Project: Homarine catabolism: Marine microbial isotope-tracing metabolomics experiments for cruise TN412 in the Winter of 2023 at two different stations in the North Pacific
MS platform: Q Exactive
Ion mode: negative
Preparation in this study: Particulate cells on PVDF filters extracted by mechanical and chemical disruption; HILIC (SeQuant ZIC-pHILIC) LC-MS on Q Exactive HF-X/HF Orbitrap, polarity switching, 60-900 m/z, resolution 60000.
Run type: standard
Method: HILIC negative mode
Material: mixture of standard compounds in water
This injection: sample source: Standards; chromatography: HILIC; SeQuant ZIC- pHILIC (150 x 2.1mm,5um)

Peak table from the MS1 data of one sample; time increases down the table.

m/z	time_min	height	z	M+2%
478.791	19.09	7.2e4	-	-
546.712	19.09	4.6e4	-	-
398.830	19.09	4.2e4	-	-
346.833	19.09	4.2e4	-	-
382.799	19.09	3.6e4	-	-
240.896	19.11	6.1e4	-	-
358.851	19.12	1.1e5	-	-
61.036	19.12	8.1e4	-	-
114.935	19.12	3.2e4	-	-
360.846	19.14	8.6e4	-	-
208.911	19.15	8.3e4	-	-
157.011	19.17	4.6e4	-	-
61.017	19.23	1.5e5	-	-
103.039	19.24	3.0e4	-	-
136.051	19.26	9.5e4	-	-
134.035	19.26	6.8e4	-	-
105.045	19.26	6.0e4	-	-
148.051	19.26	5.2e4	-	-
114.935	19.26	3.4e4	-	-
169.098	19.28	5.6e4	-	-
93.008	19.28	3.9e4	-	-
234.945	19.28	3.8e4	-	-
268.933	19.28	3.1e4	-	-
61.004	19.29	8.7e4	-	-
190.942	19.29	4.6e4	-	-
249.970	19.29	3.6e4	-	-
121.051	19.31	4.8e4	-	-
283.629	19.31	4.4e4	-	-
61.027	19.34	8.7e4	-	-
260.937	19.34	5.7e4	-	-
117.018	19.35	8.9e4	-	-
212.132	19.37	6.9e4	-	-
145.123	19.37	2.5e4	-	-
237.124	19.38	5.1e4	-	-
143.071	19.40	3.7e4	-	-
294.912	19.40	3.2e4	-	-
214.080	19.42	2.0e5	-	-
71.013	19.42	5.2e4	-	-
272.942	19.43	4.3e4	-	-
170.027	19.43	2.5e4	-	-
